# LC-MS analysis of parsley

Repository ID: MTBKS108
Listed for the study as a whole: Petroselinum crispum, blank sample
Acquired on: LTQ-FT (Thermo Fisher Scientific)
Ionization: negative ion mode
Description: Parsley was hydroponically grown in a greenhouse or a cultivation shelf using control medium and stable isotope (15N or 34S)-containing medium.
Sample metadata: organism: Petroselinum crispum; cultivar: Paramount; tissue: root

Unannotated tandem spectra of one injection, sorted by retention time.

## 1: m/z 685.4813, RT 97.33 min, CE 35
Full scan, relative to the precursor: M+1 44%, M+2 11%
strong (>30%): 255.258 279.205 280.314
medium (5-30%): 256.307 405.334 424.386 447.339 571.506 602.375 618.302 623.337 640.542 668.355 669.429
weak (<5%): 253.299 343.946 361.396 423.254 457.030 463.087 501.610 529.343 530.745 608.407 625.452 626.292 634.351 650.690

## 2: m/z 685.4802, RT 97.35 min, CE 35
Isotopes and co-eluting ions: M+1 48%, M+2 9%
strong (>30%): 255.297 279.262
medium (5-30%): 423.466 430.070 450.711 469.092 614.433 625.486 626.282 640.227 644.625 668.286 669.404 671.125
weak (<5%): 226.920 394.375 406.393 413.227 414.781 448.397 538.425 550.332 612.263 618.759 624.327 650.134 658.656 662.595

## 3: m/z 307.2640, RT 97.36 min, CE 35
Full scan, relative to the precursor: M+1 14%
strong (>30%): 289.330
medium (5-30%): 263.211 271.203
weak (<5%): 139.007 233.175 235.215 237.152 251.249 261.278 278.180 279.315 286.990

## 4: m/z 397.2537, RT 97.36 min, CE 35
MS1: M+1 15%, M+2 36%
strong (>30%): 325.152 353.333 379.030
medium (5-30%): 153.126 193.133 244.970 276.130 281.093 301.141 313.318 337.197 345.193 351.311 352.124 354.151 359.244 360.853 369.431 377.461 380.101 381.227 391.050
weak (<5%): 235.076 262.002 279.010 331.119 362.020 375.289

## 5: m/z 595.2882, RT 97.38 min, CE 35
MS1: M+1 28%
strong (>30%): 279.230 315.085 531.117 577.132
medium (5-30%): 222.863 241.083 333.063 345.068 399.460 415.322 433.253 447.396 477.257 478.453 491.394 505.340 521.638 527.443 537.179 541.122 547.102 548.891 551.102 557.407 559.266 560.428 578.250 579.382

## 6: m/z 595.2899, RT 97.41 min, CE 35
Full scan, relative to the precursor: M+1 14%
strong (>30%): 223.153 241.097 279.348 315.113 441.486 531.099 541.406 577.449
medium (5-30%): 247.076 377.379 439.380 449.242 450.397 466.358 477.427 513.661 515.662 527.286 534.807 536.875 539.784 548.691 549.320 551.295 557.063 578.553 579.632 589.352

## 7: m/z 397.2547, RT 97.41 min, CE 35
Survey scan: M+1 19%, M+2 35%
strong (>30%): 343.411 379.338
medium (5-30%): 244.286 248.945 267.147 284.696 309.378 311.159 323.372 325.372 331.104 337.300 351.392 352.893 355.203 361.233 369.033 380.293
weak (<5%): 153.087 183.187 194.959 239.271 258.141 329.177 339.410 364.118 365.323 375.097

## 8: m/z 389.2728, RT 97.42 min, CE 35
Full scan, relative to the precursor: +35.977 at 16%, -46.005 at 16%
strong (>30%): 371.310
medium (5-30%): 372.393 373.335
weak (<5%): 374.432

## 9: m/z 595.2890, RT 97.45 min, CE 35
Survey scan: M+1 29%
strong (>30%): 223.058 241.103 279.148 315.133 527.494 530.918 549.638
medium (5-30%): 337.135 341.394 344.346 348.956 367.140 389.981 479.232 493.292 509.268 534.362 535.513 541.300 550.390 551.351 552.441 558.988 575.122 576.778 577.538 578.410 588.168

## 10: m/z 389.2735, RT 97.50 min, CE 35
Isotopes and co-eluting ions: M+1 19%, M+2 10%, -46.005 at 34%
strong (>30%): 371.290
medium (5-30%): 372.322 373.371
weak (<5%): 374.296

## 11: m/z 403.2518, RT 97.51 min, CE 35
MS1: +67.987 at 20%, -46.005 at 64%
strong (>30%): 323.263 357.208 385.230 387.429
medium (5-30%): 148.950 251.246 257.300 259.135 301.050 317.167 319.085 339.188 343.362 347.287 359.295 361.246 365.076 367.408 368.128 371.659 383.413
weak (<5%): 164.912 205.028 275.013 289.280 345.292 346.344 373.054

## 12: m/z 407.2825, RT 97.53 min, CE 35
strong (>30%): 389.357
weak (<5%): 329.350 343.311

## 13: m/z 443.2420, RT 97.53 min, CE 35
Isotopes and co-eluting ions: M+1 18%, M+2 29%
strong (>30%): 271.339 380.984
medium (5-30%): 241.169 270.185 345.324 361.375 370.998 372.347 387.417 389.209 399.127 400.804 409.369 416.833 422.166 426.737 427.677
weak (<5%): 196.986 211.152 237.143 313.122 337.408 339.285 350.004 359.884 367.009 377.018 382.345

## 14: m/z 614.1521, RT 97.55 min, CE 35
strong (>30%): 339.063 341.202 404.438 423.356 537.526 553.418 569.320 570.480 571.289 581.307 595.392 596.400
medium (5-30%): 190.830 206.225 304.302 325.194 360.731 383.107 449.206 454.209 461.356 522.254 528.370 535.195 539.392 541.464 579.156 585.493

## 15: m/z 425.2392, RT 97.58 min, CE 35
strong (>30%): 407.271
medium (5-30%): 244.819 263.147 269.162 277.297 323.268 335.366 341.209 343.306 353.138 371.155 379.215 381.452 389.324 398.170 405.187
weak (<5%): 141.815 155.019 194.782 229.059 238.048 271.203 298.868 338.346 364.428 365.355 387.197 392.377

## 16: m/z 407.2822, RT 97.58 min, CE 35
strong (>30%): 389.336
weak (<5%): 329.281 343.317 361.034

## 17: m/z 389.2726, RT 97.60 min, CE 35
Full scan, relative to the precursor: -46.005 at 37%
strong (>30%): 371.315
medium (5-30%): 372.427 373.344
weak (<5%): 343.006

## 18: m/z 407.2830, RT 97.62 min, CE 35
strong (>30%): 389.347
weak (<5%): 329.308 343.308

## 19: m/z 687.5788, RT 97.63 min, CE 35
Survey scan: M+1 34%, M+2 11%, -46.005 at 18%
strong (>30%): 641.599
medium (5-30%): 255.219 279.201 280.350 424.343 599.546 626.473 631.419 643.396 652.671 669.395 670.025
weak (<5%): 201.098 281.331 325.141 387.328 415.394 416.168 417.070 421.224 437.242 601.333 615.189 629.416 671.153 672.637 678.567 685.446

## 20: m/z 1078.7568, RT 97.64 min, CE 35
strong (>30%): 750.545
medium (5-30%): 694.620 748.483 749.659 1075.746
weak (<5%): 451.126 742.621 1041.274 1045.146

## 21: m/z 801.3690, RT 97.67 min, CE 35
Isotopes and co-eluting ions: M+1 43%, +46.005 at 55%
strong (>30%): 269.063 669.492
medium (5-30%): 456.452 563.272 612.496 756.969 783.573
weak (<5%): 268.105 311.106 341.118 349.392 414.082 431.390 455.786 457.514 470.184 545.293 561.686 651.559 681.354 713.585 733.504 746.869 754.558 757.820 762.435 763.394 782.600

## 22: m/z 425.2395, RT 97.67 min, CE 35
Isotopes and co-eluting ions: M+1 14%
strong (>30%): 407.184
medium (5-30%): 238.135 241.291 245.285 255.151 259.307 269.159 313.211 327.320 331.171 337.368 353.368 365.220 370.965 378.821 381.332 383.115 392.292 393.420 397.305 405.134
weak (<5%): 226.262 275.037 293.131 299.199 310.861 341.004 351.376

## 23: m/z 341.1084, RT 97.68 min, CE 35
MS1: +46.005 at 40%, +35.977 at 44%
strong (>30%): 178.883 297.223 323.258
medium (5-30%): 100.930 112.919 118.849 142.872 161.015 184.124 255.238 272.269 279.273 281.281 285.145 287.098 309.374 313.097 322.317 325.054
weak (<5%): 124.899 170.047 170.879 185.147 208.124 249.179 267.173 278.202 300.219

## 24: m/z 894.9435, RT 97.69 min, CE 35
strong (>30%): 831.131
medium (5-30%): 724.532 851.156 876.531
weak (<5%): 350.689 397.024 403.494 434.326 470.230 564.307 621.362 626.724 665.139 680.102 696.606 705.417 736.375 759.600 765.248 788.399 806.483 852.417 857.919 858.638 862.918 877.591 878.979 882.431

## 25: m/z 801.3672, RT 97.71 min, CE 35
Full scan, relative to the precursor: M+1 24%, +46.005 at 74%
strong (>30%): 269.203 563.277 669.431
medium (5-30%): 443.134 470.149 545.242 745.503 754.411 755.209 757.272 762.329
weak (<5%): 285.175 311.357 400.999 483.496 527.441 638.526 651.274 663.695 681.837 717.743 731.440 733.629 735.166 736.867 781.120 782.642 783.281

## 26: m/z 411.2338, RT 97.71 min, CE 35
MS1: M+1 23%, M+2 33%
strong (>30%): 339.344 367.265 392.426
medium (5-30%): 126.981 281.274 305.087 365.262 373.376 381.837 390.426 391.394 395.301
weak (<5%): 200.009 212.267 223.004 237.249 240.185 254.923 291.263 312.125 317.671 319.174 324.985 349.272 352.813 368.868 394.413 396.133

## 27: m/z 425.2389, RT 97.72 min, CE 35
strong (>30%): 353.286 381.275 407.313
medium (5-30%): 216.843 226.967 230.966 240.149 245.105 264.902 269.194 327.400 365.385 371.057 379.181 397.336 408.314
weak (<5%): 202.799 301.343 307.022 312.206 326.180 337.325 361.098 363.777 377.321 387.382 389.337 405.080

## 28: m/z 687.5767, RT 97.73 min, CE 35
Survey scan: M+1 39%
strong (>30%): 641.676
medium (5-30%): 478.990 669.441 670.422
weak (<5%): 281.223 373.331 424.448 432.817 439.253 448.211 449.419 465.658 527.227 555.429 566.296 581.485 603.544 604.188 613.489 615.669 624.650 625.617 627.306 630.098 644.258 668.386 671.675 672.393

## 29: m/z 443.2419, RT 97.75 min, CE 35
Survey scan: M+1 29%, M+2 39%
strong (>30%): 387.397 425.090
medium (5-30%): 293.065 327.311 337.369 338.724 351.432 353.417 369.130 371.414 379.427 381.440 388.455 389.481 396.883 399.290 407.335 413.393 414.195 415.072 426.177
weak (<5%): 237.297 241.127 261.281 336.394 374.309 404.868 416.433

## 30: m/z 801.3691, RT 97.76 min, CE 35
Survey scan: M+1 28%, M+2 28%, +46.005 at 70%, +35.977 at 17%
strong (>30%): 269.056 669.516
medium (5-30%): 311.193 470.218 545.279 563.310 651.620 755.098 757.813 782.730
weak (<5%): 268.064 383.342 442.447 444.676 456.380 546.452 602.655 604.011 633.133 637.633 647.254 657.235 712.610 713.339 728.764 756.877 764.628 783.429

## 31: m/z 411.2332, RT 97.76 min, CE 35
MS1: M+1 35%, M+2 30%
strong (>30%): 281.304 339.337 367.370 393.407
medium (5-30%): 148.819 319.161 323.347 355.293 357.264 365.263 369.262 390.257 391.438 395.211 396.012
weak (<5%): 152.992 155.923 171.076 241.169 257.900 263.236 295.152 349.286 351.367 352.957 364.131 374.955 378.122

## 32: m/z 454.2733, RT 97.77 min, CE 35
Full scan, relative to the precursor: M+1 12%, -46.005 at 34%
strong (>30%): 408.304
weak (<5%): 391.305 409.869 436.031

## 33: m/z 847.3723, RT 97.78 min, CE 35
strong (>30%): 420.158 516.390 517.438 700.686 705.139 735.063 751.278 803.861 813.684 829.204 829.865 830.482
medium (5-30%): 375.379 389.374 465.399 514.143 573.420 634.956 651.416 659.420 701.669 729.214 731.484 749.200 786.532 787.903 801.561 802.578

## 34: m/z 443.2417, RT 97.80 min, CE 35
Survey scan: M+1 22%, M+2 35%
strong (>30%): 387.408 399.402 407.124 425.145
medium (5-30%): 167.022 177.172 179.138 184.215 202.109 210.999 243.199 297.341 351.316 353.322 355.401 357.656 360.128 368.668 371.398 379.465 385.343 389.221 397.190 405.137 413.274 414.258 425.961 427.500

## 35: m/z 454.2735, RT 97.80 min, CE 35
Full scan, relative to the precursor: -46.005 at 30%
strong (>30%): 407.872 408.501
medium (5-30%): 436.286
weak (<5%): 410.291

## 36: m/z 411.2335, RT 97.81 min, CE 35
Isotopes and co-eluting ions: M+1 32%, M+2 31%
strong (>30%): 281.246 339.334 392.147 393.339
medium (5-30%): 218.273 279.329 310.985 331.409 353.111 357.442 365.119 366.993 368.205 375.287 376.157 383.343 390.864 394.980
weak (<5%): 137.168 184.200 184.924 192.934 229.287 245.292 250.266 259.161 272.199 377.047

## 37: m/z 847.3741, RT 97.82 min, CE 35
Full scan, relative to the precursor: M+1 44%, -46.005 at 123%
strong (>30%): 516.313 517.467 789.792 829.391
medium (5-30%): 311.082 444.067 541.429 677.432 700.557 702.349 704.661 719.415 746.759 751.852 766.512 781.124 783.158 784.583 797.297 800.622 802.865 803.768 810.389 811.628 815.573 827.166 830.257 839.380

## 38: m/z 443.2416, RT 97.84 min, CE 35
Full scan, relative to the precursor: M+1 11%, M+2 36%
strong (>30%): 353.307 387.449 389.432 399.484 407.413 413.342 424.832 425.444
medium (5-30%): 164.983 171.070 191.140 201.021 226.925 252.796 269.050 292.984 328.270 335.207 337.193 339.276 342.755 374.995 376.055 381.986 383.373 385.064 397.020 414.359

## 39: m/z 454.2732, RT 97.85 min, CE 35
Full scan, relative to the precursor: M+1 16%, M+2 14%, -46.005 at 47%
strong (>30%): 408.323
medium (5-30%): 436.089
weak (<5%): 409.222

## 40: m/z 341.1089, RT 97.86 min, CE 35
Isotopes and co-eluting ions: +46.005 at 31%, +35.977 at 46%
strong (>30%): 179.050 323.033
medium (5-30%): 118.859 130.861 142.946 160.888 183.092 185.155 285.172 295.132 297.268 305.366 324.867
weak (<5%): 112.950 144.053 183.979 208.263 239.276 241.191 261.144 269.124 273.214 278.973 281.974 287.073 301.143 309.242 313.298

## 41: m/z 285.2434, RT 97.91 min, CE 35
strong (>30%): 267.068
medium (5-30%): 239.250 268.088
weak (<5%): 211.128 223.211 225.183 241.104 241.956 249.071 269.147

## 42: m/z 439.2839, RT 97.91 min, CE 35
strong (>30%): 393.055 395.239 403.344 420.772 421.483
medium (5-30%): 164.988 205.978 234.132 238.929 269.058 295.237 325.168 331.194 341.406 342.243 355.004 360.383 361.227 363.865 376.708 377.662 383.414 395.847 396.474 407.407 411.370 419.238 424.012

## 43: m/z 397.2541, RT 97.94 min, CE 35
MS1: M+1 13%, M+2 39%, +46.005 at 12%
strong (>30%): 343.382 353.194 379.079
medium (5-30%): 137.141 206.990 263.164 309.245 318.023 335.755 351.170 354.091 355.050 360.981 369.399 377.098 379.980
weak (<5%): 130.952 143.058 212.899 225.160 245.303 256.194 269.018 273.266 313.131 321.395 334.400 382.323

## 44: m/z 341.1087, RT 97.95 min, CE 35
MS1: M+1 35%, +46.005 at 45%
strong (>30%): 178.924 285.112 297.125 323.296
medium (5-30%): 100.866 112.922 118.929 142.982 160.851 180.964 183.139 183.981 189.031 207.131 208.185 272.997 279.315 281.128 296.064 298.055 305.169 313.244 320.847 324.130
weak (<5%): 185.939 198.948 256.281 287.226

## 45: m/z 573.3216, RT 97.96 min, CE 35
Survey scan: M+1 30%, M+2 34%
strong (>30%): 519.570
medium (5-30%): 527.424 529.021 555.493
weak (<5%): 288.863 309.373 327.382 440.291 443.049 445.514 483.475 495.502 505.564 517.335 535.596 541.705 546.106 556.381 558.179

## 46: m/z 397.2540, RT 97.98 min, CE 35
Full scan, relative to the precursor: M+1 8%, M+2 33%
strong (>30%): 325.341 343.374 378.959
medium (5-30%): 193.158 200.987 237.097 293.314 351.380 353.185 353.965 359.230 380.040 381.362
weak (<5%): 195.025 213.148 219.179 241.132 255.062 269.231 278.926 297.025 303.031 314.139 341.342 361.049 361.867 372.902

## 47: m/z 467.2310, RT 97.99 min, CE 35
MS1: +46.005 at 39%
strong (>30%): 449.326 450.329
medium (5-30%): 451.345
weak (<5%): 213.094 403.239 421.385 423.224

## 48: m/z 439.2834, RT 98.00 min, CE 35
strong (>30%): 367.351 393.307 395.327 403.169 421.210 422.003
medium (5-30%): 182.968 214.169 217.235 227.221 269.930 277.037 319.382 329.684 331.106 348.889 351.401 352.145 355.045 359.166 371.197 372.879 377.247 385.113 396.242 409.764 431.236 433.113

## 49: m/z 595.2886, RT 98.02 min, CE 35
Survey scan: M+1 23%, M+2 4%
strong (>30%): 241.065 279.313 315.172 541.243
medium (5-30%): 223.061 259.134 333.099 436.502 510.734 527.230 531.164 539.367 549.471 551.332 565.643 576.590 577.518 578.577
weak (<5%): 301.732 365.158 385.404 396.997 403.108 451.489 473.421 498.523 505.277 579.211

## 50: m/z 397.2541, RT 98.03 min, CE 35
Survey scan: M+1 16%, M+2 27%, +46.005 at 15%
strong (>30%): 343.417 353.289 361.899 379.159
medium (5-30%): 159.009 194.908 220.945 269.265 334.707 339.285 354.039 355.183 359.071 361.276 380.093
weak (<5%): 187.086 196.966 203.133 244.096 281.052 283.348 293.355 309.273 319.269 323.236 351.238 356.219 370.134

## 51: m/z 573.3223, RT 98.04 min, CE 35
strong (>30%): 519.420
medium (5-30%): 527.400 529.121 555.277
weak (<5%): 263.000 293.285 325.074 343.136 402.744 440.218 443.395 445.534 471.340 526.196 535.071 537.638 556.643
